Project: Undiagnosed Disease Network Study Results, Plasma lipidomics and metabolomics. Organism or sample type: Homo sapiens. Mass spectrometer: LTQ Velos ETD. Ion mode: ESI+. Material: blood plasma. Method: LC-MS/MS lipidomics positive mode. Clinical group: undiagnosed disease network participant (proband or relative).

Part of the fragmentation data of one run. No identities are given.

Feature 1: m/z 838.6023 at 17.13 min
502.3287,1;584.6012,1;610.3461,1;653.4441,52;703.4554,1;
740.4904,4;778.4300,14;780.5450,100

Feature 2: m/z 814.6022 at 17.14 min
184.1092,2;627.4557,11;628.4809,17;629.5040,100;673.4803,2;
755.6785,4;756.5337,99;757.2362,1;771.3222,2;797.5945,1

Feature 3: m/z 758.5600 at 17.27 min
184.0225,100;184.9851,27;186.0214,10;497.3935,1

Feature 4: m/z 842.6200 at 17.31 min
464.2822,5;502.3939,9;504.4020,2;508.3922,3;526.2943,3;
538.3112,5;586.3522,2;600.2151,11;608.4353,2;657.5515,2;
659.5239,5;680.5759,3;701.8597,3;745.4987,2;757.4247,1;
769.3807,2;771.5352,3;782.5753,5;783.5620,21;784.6199,66;
785.5086,2;786.5068,2;803.5278,2;804.4780,100;805.4856,28;
806.4470,10;820.5608,4;828.6055,3

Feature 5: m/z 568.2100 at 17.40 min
163.0604,1;207.0308,1;225.0427,1;237.0789,100;238.0795,32;
239.0755,58;311.0967,3;312.0990,1;313.0945,3

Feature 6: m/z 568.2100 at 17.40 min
221.1367,2;223.0045,1;237.0596,100;238.0671,45;239.0494,73;
295.1266,1;297.0900,1;311.1285,8;312.1324,5;313.0594,13;
371.1964,1;372.1403,1;373.1396,4;385.0243,2;386.1705,1;
387.1251,6;447.0779,9;459.0135,1;461.0623,6;536.2519,2;
551.1099,3

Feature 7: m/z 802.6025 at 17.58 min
146.9815,13;184.0732,100;186.9577,4;214.1807,3;275.8589,5;
389.7042,3;423.3578,4;431.8830,4;462.6705,4;483.3611,4;
598.9948,4;606.5978,5;619.4653,21;619.5339,9;682.7039,4;
743.4470,5

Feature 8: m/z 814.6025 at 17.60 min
100.9736,3;184.0730,100;188.9608,4;341.3059,6;342.3088,6;
366.2132,3;456.3713,3;469.4433,3;629.5443,10;734.1237,3

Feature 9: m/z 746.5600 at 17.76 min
183.9809,100;184.9621,30;185.9619,10;362.1788,10;385.2414,4;
547.2335,1;621.4211,2;622.4423,15;728.4802,2

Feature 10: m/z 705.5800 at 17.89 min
124.9993,1;184.0731,100;185.0767,26;186.0774,11

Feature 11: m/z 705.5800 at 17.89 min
183.9692,100;184.9800,30;185.9977,13;686.5008,2;687.4755,10

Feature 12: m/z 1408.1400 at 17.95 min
367.0342,2;685.6038,3;686.4897,3;703.4974,82;704.4658,100;
705.4603,19;717.5043,3;718.4990,4;806.6307,1;807.5919,1;
886.5300,50;887.5415,77;888.5281,18

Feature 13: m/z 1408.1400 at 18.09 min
367.0387,2;685.6115,3;686.4935,3;703.4832,85;704.4752,100;
705.4586,27;717.5139,4;718.5809,3;719.4856,1;807.6168,1;
886.5048,50;887.5295,80;888.5248,25

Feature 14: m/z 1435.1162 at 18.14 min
685.4956,2;703.4379,60;717.5322,3;732.4370,80;746.4619,10;
835.5658,2;856.4147,1;886.4197,2;915.4244,100;916.1013,1;
1375.9683,2

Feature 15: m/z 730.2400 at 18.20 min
184.0239,32;185.0560,2;206.9953,1;237.0522,17;311.0641,2;
355.0632,1;371.0722,1;385.1790,1;445.1631,1;681.0859,100;
711.5674,2;712.6315,1

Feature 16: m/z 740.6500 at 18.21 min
184.0175,100;185.0247,29;186.0766,10;599.4993,2;681.4907,1;
710.7543,4;721.9638,1;722.6357,12

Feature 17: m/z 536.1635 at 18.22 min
147.0656,20;149.0448,34;167.0553,3;207.0320,2;221.0843,13;
223.0636,10;225.0428,2;239.0949,2;281.0510,100;297.0820,1;
299.0614,43;326.9655,13;341.0176,16;344.9760,10;355.0693,2;
359.0284,7;415.0365,46;503.1075,3

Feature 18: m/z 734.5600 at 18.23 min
183.9862,100;184.9863,30;186.0115,11;238.9887,1;684.2593,2;
685.0821,14

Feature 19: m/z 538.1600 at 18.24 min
147.0654,36;149.0446,64;149.0622,9;150.0436,8;151.0413,17;
221.0841,16;222.0851,5;223.0659,12;225.0556,5;281.0508,87;
282.0512,41;283.0481,100;299.0610,38;300.0618,19;301.0586,45;
326.9643,9;327.9652,6;328.9629,22;341.0174,7;342.0185,7;
343.0146,21;344.9756,7;345.9755,5;346.9738,15;361.0255,9;
415.0359,10;416.0365,12;417.0340,71

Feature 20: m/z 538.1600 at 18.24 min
281.0729,13;282.0498,8;283.1672,16;299.0861,2;300.1287,1;
301.0644,2;504.1895,7;505.1097,46;520.2218,20;521.0988,100

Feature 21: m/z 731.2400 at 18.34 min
184.0201,95;185.0376,20;186.0683,4;237.0309,12;238.0130,9;
311.1656,2;312.0594,2;430.0648,1;680.5214,1;682.0721,100;
712.4941,9;713.5546,4

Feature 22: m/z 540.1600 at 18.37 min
147.0653,23;149.0446,42;149.0621,17;150.0435,10;151.0413,30;
223.0784,13;225.0608,8;281.0508,26;282.0513,27;283.0480,100;
284.0480,35;285.0455,41;299.0598,11;300.0608,13;301.0586,47;
302.0595,17;303.0558,21;328.9629,11;329.9624,7;330.9609,10;
343.0150,14;345.0114,11;346.9734,7;348.9705,10;361.0244,7;
417.0322,19;418.0336,21;419.0318,65

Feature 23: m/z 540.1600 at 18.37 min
281.1713,3;282.1693,3;283.0622,12;284.0849,5;285.1023,6;
301.2308,1;419.0424,1;506.2672,4;507.1587,37;521.5536,2;
523.0347,100

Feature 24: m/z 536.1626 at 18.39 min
147.0654,20;149.0446,35;167.0550,3;207.0319,2;221.0840,12;
223.0634,9;225.0428,2;239.0945,3;281.0507,100;297.0817,1;
299.0610,45;326.9651,14;341.0172,17;344.9756,10;355.0693,2;
359.0275,7;415.0359,46;503.1068,3

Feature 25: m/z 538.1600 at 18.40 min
147.0654,36;149.0445,60;149.0621,8;150.0437,7;151.0414,17;
167.0545,5;221.0842,17;222.0832,5;223.0659,11;225.0594,7;
281.0506,89;282.0511,44;283.0480,100;299.0608,42;300.0616,19;
301.0587,49;326.9654,8;327.9662,5;328.9625,19;341.0170,8;
342.0168,7;343.0146,23;346.9735,12;361.0257,11;415.0355,9;
416.0359,14;417.0338,83;505.1055,7

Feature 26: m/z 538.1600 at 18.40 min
280.9603,12;281.9772,7;282.9750,18;298.9902,2;300.2818,1;
301.0170,2;504.1987,3;505.0042,49;520.4044,14;521.0333,100

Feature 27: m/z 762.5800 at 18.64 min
124.9995,4;127.0039,1;184.0731,100;185.0767,44;186.0774,46;
187.0810,10;188.0825,1

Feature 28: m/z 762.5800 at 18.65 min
184.0275,100;185.0339,47;186.0260,47;187.0518,11;188.0922,2

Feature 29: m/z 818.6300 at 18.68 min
183.9692,100;532.3677,2;656.5581,1;677.5717,2;759.4052,5;
760.4548,27;780.4878,11;781.5756,5;800.4526,1

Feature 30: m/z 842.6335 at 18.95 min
141.9564,4;146.9813,37;165.8900,5;184.0729,87;195.9147,5;
230.0638,5;342.3607,5;361.8790,4;513.2464,6;528.8124,5;
554.7148,4;583.1691,5;613.0223,4;626.2841,5;637.5170,18;
659.5007,100;779.3544,4;783.5026,11;796.8348,4

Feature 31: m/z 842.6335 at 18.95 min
184.0748,3;502.4258,2;657.6592,5;659.4343,16;783.4343,100;
784.5797,64

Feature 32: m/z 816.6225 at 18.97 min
183.9912,100;184.8123,1;502.2131,2;504.3439,2;506.4131,3;
541.4344,2;550.2874,13;631.4969,6;675.2444,6;675.9261,2;
687.6599,1;757.4410,7;758.5952,12;773.3865,3;798.7013,1;
799.5220,2;816.6287,4

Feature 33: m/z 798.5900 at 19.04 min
184.0157,100;184.9784,22;186.0213,5;198.0980,1;526.3436,1;
544.2969,34;739.5154,2;766.5646,13

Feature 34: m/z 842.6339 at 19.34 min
184.1228,15;542.3157,1;550.3319,2;657.0925,2;657.7264,3;
713.5119,2;782.4841,3;783.7012,19;784.5331,100;810.6833,2

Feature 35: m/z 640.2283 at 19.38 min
206.9983,3;222.9537,1;237.0168,100;237.9542,1;311.0434,13;
354.9725,4;369.1005,2;371.0336,11;385.0005,5;445.0007,2;
459.0861,3;519.0751,2;533.0720,2

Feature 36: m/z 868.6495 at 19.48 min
92.9753,14;103.8721,12;115.9508,11;125.0873,12;140.1572,11;
158.9410,12;184.0732,100;248.1685,11;257.2409,12;266.7341,12;
279.8388,13;630.6390,14;656.9586,13;753.9666,14

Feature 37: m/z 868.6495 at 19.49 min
261.0276,2;269.0884,1;286.1784,1;341.2619,1;343.3342,1;
431.0927,1;462.3592,2;488.4933,2;503.3959,1;528.2915,7;
579.1125,2;586.1880,1;683.5127,4;685.6249,1;739.5283,1;
782.0429,1;797.6350,2;808.5425,9;809.6094,15;810.5376,100;
811.5959,3;816.8400,1;818.7378,4;851.1697,1

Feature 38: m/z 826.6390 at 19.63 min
183.9895,37;269.2069,4;339.2562,3;376.1840,9;462.3129,17;
463.4749,4;464.3646,7;520.3970,13;540.2194,6;570.5453,8;
590.5701,8;634.4067,7;641.6413,15;643.5815,18;650.8464,16;
661.3607,3;702.7252,5;755.7147,4;766.6464,14;767.5137,100;
768.5187,97;769.1300,9;773.5706,8;779.4749,7;793.7113,4;
794.8718,14;806.6998,11;809.0669,16

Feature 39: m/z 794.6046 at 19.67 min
183.9966,100;184.8896,2;508.3785,1;611.4766,12;735.3939,53;
736.3776,1

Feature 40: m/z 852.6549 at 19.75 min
385.1792,2;464.4109,5;465.4337,3;490.3704,4;616.4611,4;
637.1079,2;653.7860,2;668.4595,2;669.7230,8;674.3630,3;
710.1208,2;711.5912,2;765.3951,5;775.4543,2;792.9088,20;
793.6656,11;794.6019,100;795.8365,4;799.6263,4;802.6500,4;
807.4858,4;816.6945,8;817.7869,4;832.7254,4;833.7429,6;
834.6429,10;835.7383,3;846.5577,4

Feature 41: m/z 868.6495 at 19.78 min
180.1225,6;184.0731,100;203.9223,5;212.1526,4;294.1946,4;
337.6834,5;484.3431,6;490.3568,6;516.2512,5;639.0204,6

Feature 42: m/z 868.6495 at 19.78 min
184.1121,2;464.3051,1;490.3596,3;808.4225,2;809.4547,5;
810.5410,100;819.4622,1;832.6461,2

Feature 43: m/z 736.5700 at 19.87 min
183.9919,100;184.9786,29;185.9737,10

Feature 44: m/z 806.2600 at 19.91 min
163.0601,3;184.0729,6;207.0685,2;223.0637,2;237.0790,100;
238.0795,27;239.0754,26;311.0974,6;312.0977,2;313.0950,2;
623.4987,1

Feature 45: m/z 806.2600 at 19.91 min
207.0812,1;237.0308,19;238.0157,6;239.0152,6;311.1274,2;
533.0432,1;535.1058,2;747.5214,3;755.0854,2;756.3378,16;
757.1296,100

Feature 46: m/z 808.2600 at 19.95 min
124.9997,2;163.0600,4;165.0571,1;184.0730,52;185.0760,1;
207.0686,1;209.0662,1;221.0863,1;223.0641,2;225.0595,1;
237.0790,100;238.0795,48;239.0755,67;240.0764,13;241.0719,5;
311.0976,5;312.0989,4;313.0953,5;314.0951,1;315.0945,1;
357.0666,1;624.5008,1

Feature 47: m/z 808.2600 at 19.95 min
184.0994,5;237.0779,10;238.0699,7;239.1015,9;240.1470,2;
241.1692,1;313.1966,2;535.1534,1;537.1328,2;748.5325,3;
750.5468,3;757.3204,4;758.3644,14;759.1825,100

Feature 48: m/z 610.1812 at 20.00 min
147.0654,7;149.0447,12;207.0322,1;221.0841,33;225.0426,2;
239.0947,6;266.9986,16;281.0508,23;285.0093,16;299.0612,10;
326.9654,4;341.0176,1;344.9761,2;355.0692,100;400.9839,16;
415.0361,11;418.9948,3;489.0550,2

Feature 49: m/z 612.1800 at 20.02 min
147.0653,14;149.0446,22;151.0414,5;221.0840,44;222.0845,12;
223.0804,17;239.0946,10;266.9987,20;267.9990,7;268.9958,15;
281.0507,24;282.0512,11;283.0480,20;285.0091,18;286.0098,10;
287.0064,15;299.0614,11;300.0617,5;301.0591,8;355.0693,66;
356.0701,46;357.0672,100;400.9833,7;401.9840,9;402.9818,25;
416.0357,4;417.0342,14;420.9911,5

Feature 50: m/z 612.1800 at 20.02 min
221.0911,6;222.0739,2;223.0861,3;267.0024,2;268.0518,1;
269.1223,2;281.0779,5;282.0806,3;283.1244,4;355.0763,68;
356.1021,51;357.0703,100;371.1163,4;372.0844,3;373.0891,5;
417.0446,2;491.1111,1;578.1395,2;579.0934,6;595.1193,4

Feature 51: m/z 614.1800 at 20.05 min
147.0652,10;149.0444,19;151.0412,10;221.0838,27;222.0841,16;
223.0803,32;266.9984,11;267.9984,8;268.9956,20;281.0507,11;
282.0514,9;283.0476,26;284.0481,9;285.0090,9;286.0091,9;
287.0062,19;288.0070,7;301.0586,10;355.0691,22;356.0698,28;
357.0670,100;358.0674,49;359.0645,58;402.9814,15;403.9825,11;
404.9796,19;417.0340,6;419.0320,10
